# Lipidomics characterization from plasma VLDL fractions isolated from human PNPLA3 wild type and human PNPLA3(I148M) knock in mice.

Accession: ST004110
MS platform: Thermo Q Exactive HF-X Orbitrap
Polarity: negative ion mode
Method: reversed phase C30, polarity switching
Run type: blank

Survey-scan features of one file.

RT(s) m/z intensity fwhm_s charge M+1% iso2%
1120 249.0490 9.1e5 7 - - -
1121 248.9047 8.3e5 18 - - -
1122 539.5056 2.2e6 192 - - -
1128 525.4714 9.9e5 245 - - -
1130 495.4791 1.8e6 125 1 35 -
1130 249.0449 1.1e6 36 - - -
1130 529.4737 9.1e5 248 - - -
1135 249.0492 8.5e5 24 - - -
1135 248.9406 4.9e5 30 - - -
1136 248.9017 1.1e6 6 - - -
1138 526.4743 4.0e5 134 - - -
1141 248.8979 9.3e5 10 - - -
1142 248.7308 3.7e5 23 - - -
1143 248.9049 7.3e5 6 - - -
1144 294.9823 5.0e5 670 - - -
1150 226.9657 3.4e5 297 - - -
1151 248.9621 7.9e6 105 - - -
1155 510.4979 6.8e5 109 - - -
1155 248.9494 3.0e5 10 - - -
1156 567.5372 2.4e6 179 1 45 9
1156 248.9041 8.4e5 4 - - -
1157 553.5224 1.1e6 132 1 38 -
1160 212.9789 3.0e5 84 - - -
1162 527.4672 1.1e7 448 - - -
1163 248.9446 4.0e5 15 - - -
1164 248.8971 8.2e5 14 - - -
1164 543.4879 2.9e5 34 - - -
1166 249.0064 4.5e5 16 - - -
1167 248.9014 1.1e6 24 - - -
1168 249.0424 1.0e6 23 - - -
1170 249.0491 9.5e5 15 - - -
1174 555.4985 1.2e7 237 1 42 -
1174 528.4703 4.6e6 447 - - -
1174 524.5136 8.3e5 102 - - -
1175 509.4945 1.9e6 130 - - -
1175 582.5579 4.2e5 84 - - -
1182 249.0427 1.0e6 5 - - -
1183 280.9831 1.2e6 586 - - -
1184 248.9930 7.1e5 888 - - -
1185 554.5046 4.3e5 119 - - -
1185 248.9494 3.4e5 8 - - -
1188 525.4515 4.0e5 184 - - -
1195 557.5046 1.1e6 211 - - -
1196 523.5102 2.3e6 121 - - -
1196 248.9016 1.2e6 23 - - -
1196 249.0061 5.0e5 96 - - -
1197 553.5021 9.6e5 162 - - -
1197 248.9493 4.5e5 9 - - -
1198 248.9378 3.1e5 12 - - -
1200 212.9106 8.1e5 4 - - -
1200 228.9054 4.1e5 5 - - -
1206 595.5690 2.3e6 171 - - -
1207 537.5260 2.2e6 130 1 38 -
1208 541.4831 2.8e6 411 1 42 -
1208 569.5145 2.8e6 215 - - -
1208 249.0448 1.2e6 10 - - -
1209 248.9047 8.7e5 10 - - -
1209 637.5934 3.0e5 14 - - -
1213 596.5723 1.1e6 161 - - -
1214 249.0436 1.1e6 9 - - -
1214 248.9494 4.2e5 11 - - -
1215 248.9406 4.6e5 24 - - -
1216 248.9448 4.2e5 69 - - -
1219 1165.9905 4.5e5 5 - - -
1219 581.5550 8.6e5 153 - - -
1222 513.4516 2.4e6 462 - - -
1222 248.9002 1.3e6 16 - - -
1222 663.5877 3.9e5 31 - - -
1227 583.5300 1.2e7 197 - - -
1227 551.5418 2.4e6 132 1 41 10
1227 582.5363 3.8e5 93 - - -
1228 470.9393 3.7e5 101 - - -
1229 554.8742 3.5e5 133 - - -
1230 585.5360 1.2e6 148 - - -
1230 501.4418 4.1e5 164 - - -
1231 995.8806 4.2e5 7 1 87 26
1232 586.5348 3.2e5 31 - - -
1233 623.6003 2.1e6 168 - - -
1233 538.8614 3.5e5 135 - - -
1234 570.5174 1.3e6 173 - - -
1234 248.9494 3.6e5 17 - - -
1235 248.9020 1.2e6 11 - - -
1235 468.9423 4.0e5 90 - - -
1235 540.8584 3.2e5 97 - - -
1236 584.5331 5.1e6 196 - - -
1239 518.9160 5.3e5 239 - - -
1245 597.5462 2.4e6 179 - - -
1245 249.0457 1.2e6 21 - - -
1245 813.5991 4.8e5 410 - - -
1245 1294.1253 3.1e5 5 1 83 -
1246 624.6037 9.0e5 155 - - -
1246 609.5852 8.5e5 89 1 43 -
1246 248.7308 4.3e5 11 - - -
1246 482.9579 3.2e5 74 - - -
1246 637.5937 3.0e5 20 - - -
1247 499.4361 5.4e6 488 - - -
1247 565.5573 2.2e6 131 1 51 -
1247 581.5311 7.9e5 144 - - -
1247 248.9494 4.5e5 13 - - -
1247 506.8973 4.1e5 215 - - -
1248 497.4405 4.6e5 49 - - -
1252 680.6663 7.8e5 173 - - -
1253 248.9000 1.2e6 15 - - -
1258 598.5492 9.5e5 211 - - -
1258 486.4235 6.6e5 412 - - -
1258 504.9005 5.7e5 273 - - -
1258 502.9034 5.4e5 281 - - -
1259 248.9063 3.2e5 6 - - -
1266 514.4546 9.9e5 282 - - -
1268 580.5765 9.2e5 115 - - -
1270 249.0441 1.2e6 5 - - -
1272 692.6221 3.1e5 22 - - -
1274 611.5614 9.0e6 213 - - -
1274 579.5731 2.3e6 121 - - -
1274 248.9012 1.2e6 4 - - -
1274 613.5671 9.8e5 168 - - -
1274 248.9971 5.0e5 130 - - -
1275 691.6192 4.7e5 31 - - -
1278 248.9056 6.1e5 5 - - -
1278 516.9190 4.8e5 197 - - -
1283 248.9929 8.4e5 109 - - -
1283 641.5987 8.2e5 310 - - -
1283 681.6408 7.8e5 287 - - -
1283 688.9585 4.5e5 370 - - -
1283 637.5940 3.1e5 12 1 53 -
1284 593.5888 2.1e6 116 - - -
1284 249.0491 9.5e5 3 - - -
1285 637.6158 6.4e5 104 - - -
1285 1766.9551 6.4e5 358 1 26 -
1286 669.6303 6.5e5 257 - - -
1287 639.5931 5.4e6 338 1 51 -
1287 612.5645 4.3e6 176 - - -
1287 485.4203 1.8e6 413 - - -
1287 608.6081 9.3e5 107 - - -
1287 609.5623 5.8e5 56 - - -
1287 552.8773 4.6e5 203 - - -
1288 667.6246 3.9e6 330 - - -
1288 500.4393 2.1e6 468 - - -
1288 625.5777 1.5e6 340 1 53 -
1288 249.0444 1.3e6 6 - - -
1288 594.5922 9.9e5 119 - - -
1288 652.6351 8.4e5 140 1 28 -
1288 666.6523 3.2e5 28 - - -
1294 696.6591 1.5e6 305 - - -
1294 724.6907 1.3e6 298 - - -
1295 651.6317 1.7e6 180 - - -
1295 653.6092 1.0e6 326 - - -
1295 823.8126 3.0e5 44 - - -
1297 723.6875 2.1e6 303 - - -
1297 248.9016 1.3e6 6 - - -
1298 654.6122 5.8e5 211 - - -
1301 695.6559 2.7e6 320 - - -
1303 668.6278 2.1e6 330 - - -
1303 607.6046 2.0e6 135 - - -
1305 679.6627 1.3e6 199 - - -
1305 249.0466 1.2e6 5 - - -
1306 248.8969 9.4e5 5 - - -
1310 249.0450 1.3e6 8 - - -
1312 719.6505 3.7e5 42 1 67 -
1313 665.6471 6.1e5 139 - - -
1313 709.6749 5.0e5 265 - - -
1313 249.0016 4.9e5 29 - - -
1315 847.8494 3.1e5 133 - - -
1316 693.6784 4.5e5 60 - - -
1318 621.6201 1.9e6 140 1 45 -
1319 1865.9456 9.8e5 403 - - -
1321 791.7862 4.9e5 111 - - -
1322 249.0434 1.2e6 9 - - -
1322 248.9494 3.3e5 23 - - -
1323 735.7249 7.8e5 178 - - -
1323 550.8802 3.6e5 174 - - -
1324 306.1060 1.1e6 296 - - -
1325 636.6393 8.7e5 127 - - -
1325 721.7090 3.1e5 42 - - -
1329 249.0497 6.5e5 6 - - -
1329 359.1083 3.6e5 88 - - -
1330 248.9049 7.0e5 5 - - -
1330 637.5940 3.0e5 56 - - -
1331 249.0443 1.1e6 4 - - -
1335 248.9624 2.0e7 299 - - -
1335 735.5831 5.9e5 138 - - -
1336 281.0837 7.4e5 279 - - -
1336 312.0429 2.0e6 371 - - -
1337 734.7492 4.8e5 110 - - -
1337 720.7335 4.8e5 162 - - -
1337 411.3850 3.3e5 48 - - -
1339 275.1000 9.1e5 302 - - -
1339 650.6550 8.7e5 104 - - -
1340 248.9017 1.2e6 11 - - -
1340 265.0713 1.0e6 302 - - -
1340 887.9187 5.7e5 154 - - -
1340 860.8903 4.3e5 111 - - -
1342 279.0867 2.0e6 305 - - -
1342 762.6026 3.2e5 113 - - -
1343 249.9637 1.2e6 286 - - -
1343 761.7765 8.2e5 179 - - -
1343 664.6709 7.5e5 159 - - -
1344 267.0681 4.3e5 187 - - -
1346 635.6359 1.9e6 140 - - -
1346 719.7298 8.7e5 188 - - -
